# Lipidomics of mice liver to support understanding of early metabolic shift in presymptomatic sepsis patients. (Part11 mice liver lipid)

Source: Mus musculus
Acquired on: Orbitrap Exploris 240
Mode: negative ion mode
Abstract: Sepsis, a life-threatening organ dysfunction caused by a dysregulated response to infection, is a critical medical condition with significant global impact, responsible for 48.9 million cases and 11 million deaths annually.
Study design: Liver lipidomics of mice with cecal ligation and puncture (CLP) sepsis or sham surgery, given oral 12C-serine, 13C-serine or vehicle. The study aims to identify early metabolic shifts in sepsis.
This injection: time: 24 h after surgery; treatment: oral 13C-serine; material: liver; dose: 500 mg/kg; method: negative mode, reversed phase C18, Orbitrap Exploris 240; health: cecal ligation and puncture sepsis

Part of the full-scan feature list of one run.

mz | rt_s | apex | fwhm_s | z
772.521 | 379 | 1.0e5 | 8 | -
543.224 | 379 | 8.0e4 | 10 | 1
222.985 | 379 | 7.6e4 | 8 | -
1008.527 | 379 | 5.8e4 | 6 | 1
878.522 | 380 | 2.2e5 | 7 | 1
884.518 | 380 | 1.5e5 | 8 | -
933.126 | 380 | 1.3e5 | 5 | 1
910.521 | 380 | 1.3e5 | 7 | 1
893.156 | 380 | 1.3e5 | 5 | 1
946.492 | 380 | 1.2e5 | 7 | 1
820.156 | 380 | 8.5e4 | 4 | -
962.473 | 380 | 8.3e4 | 6 | 1
728.108 | 380 | 7.9e4 | 4 | -
886.518 | 380 | 7.2e4 | 7 | -
1082.467 | 380 | 7.2e4 | 8 | -
1222.451 | 380 | 7.1e4 | 6 | -
258.952 | 380 | 7.1e4 | 7 | -
931.147 | 380 | 7.1e4 | 5 | -
960.537 | 380 | 6.9e4 | 6 | -
1030.460 | 380 | 6.5e4 | 7 | -
1056.521 | 380 | 6.5e4 | 3 | -
300.013 | 380 | 6.4e4 | 9 | -
295.043 | 380 | 6.2e4 | 16 | -
974.495 | 380 | 6.1e4 | 4 | 1
1086.475 | 380 | 1.1e5 | 7 | -
727.108 | 380 | 1.1e5 | 5 | -
952.505 | 380 | 7.8e4 | 9 | 1
608.331 | 380 | 7.8e4 | 17 | -
318.023 | 380 | 5.5e4 | 7 | -
812.545 | 381 | 2.6e5 | 6 | 1
313.054 | 382 | 9.2e4 | 22 | -
352.854 | 384 | 5.7e4 | 3 | -
257.819 | 384 | 1.3e5 | 24 | -
798.529 | 386 | 6.4e4 | 7 | 1
735.488 | 387 | 6.2e4 | 12 | -
492.109 | 388 | 8.7e4 | 23 | -
263.889 | 389 | 8.2e4 | 22 | -
773.533 | 390 | 1.5e5 | 7 | -
866.449 | 390 | 7.8e4 | 7 | -
362.874 | 390 | 5.7e4 | 32 | -
773.068 | 390 | 3.2e5 | 5 | -
733.481 | 390 | 3.0e5 | 15 | -
830.494 | 390 | 2.3e5 | 7 | 1
876.574 | 390 | 1.7e5 | 7 | 1
804.479 | 390 | 1.4e5 | 6 | 1
892.465 | 390 | 1.3e5 | 7 | 1
850.123 | 390 | 1.2e5 | 5 | -
774.142 | 390 | 1.2e5 | 5 | 1
960.452 | 390 | 1.2e5 | 6 | 1
934.436 | 390 | 8.4e4 | 4 | 1
872.467 | 390 | 7.0e4 | 7 | -
851.121 | 391 | 1.3e5 | 5 | 1
300.902 | 391 | 8.5e4 | 15 | -
898.479 | 391 | 8.4e4 | 5 | 1
820.464 | 391 | 5.6e4 | 7 | -
771.146 | 392 | 2.4e5 | 5 | 1
816.070 | 392 | 2.1e5 | 5 | 1
843.148 | 392 | 1.8e5 | 5 | 1
841.071 | 392 | 1.7e5 | 5 | 1
212.911 | 392 | 1.5e5 | 10 | -
869.047 | 392 | 1.2e5 | 5 | 1
796.513 | 392 | 1.2e5 | 5 | 1
826.099 | 392 | 1.2e5 | 3 | -
831.044 | 392 | 1.1e5 | 3 | -
365.884 | 392 | 9.2e4 | 11 | -
812.522 | 392 | 8.5e4 | 7 | -
303.939 | 392 | 7.7e4 | 22 | -
833.041 | 392 | 7.6e4 | 3 | -
221.889 | 392 | 7.6e4 | 7 | -
219.892 | 392 | 6.6e4 | 23 | -
308.935 | 392 | 6.6e4 | 14 | -
775.066 | 392 | 2.4e5 | 5 | 1
849.123 | 392 | 2.2e5 | 5 | -
774.068 | 392 | 2.2e5 | 5 | -
774.506 | 392 | 1.4e5 | 7 | 1
754.177 | 392 | 1.2e5 | 5 | -
868.046 | 392 | 1.2e5 | 5 | -
805.136 | 392 | 1.1e5 | 3 | -
878.077 | 392 | 9.1e4 | 5 | -
662.110 | 392 | 8.0e4 | 3 | -
706.820 | 392 | 7.6e4 | 11 | -
768.188 | 392 | 7.1e4 | 5 | -
813.192 | 392 | 7.1e4 | 3 | -
227.493 | 392 | 5.8e4 | 9 | -
203.087 | 393 | 2.8e5 | 7 | -
734.484 | 393 | 1.9e5 | 15 | -
742.154 | 393 | 1.9e5 | 6 | 1
203.074 | 393 | 1.4e5 | 7 | -
838.559 | 393 | 1.2e5 | 7 | 1
842.147 | 393 | 1.2e5 | 4 | -
661.109 | 393 | 1.1e5 | 6 | -
555.229 | 393 | 1.0e5 | 6 | -
732.175 | 393 | 9.3e4 | 6 | -
880.076 | 393 | 8.7e4 | 6 | -
553.232 | 393 | 8.4e4 | 7 | -
306.919 | 393 | 6.2e4 | 13 | -
644.851 | 393 | 7.5e4 | 18 | -
220.814 | 393 | 5.7e4 | 27 | -
868.531 | 394 | 2.8e5 | 7 | 1
521.082 | 394 | 2.4e5 | 5 | 1
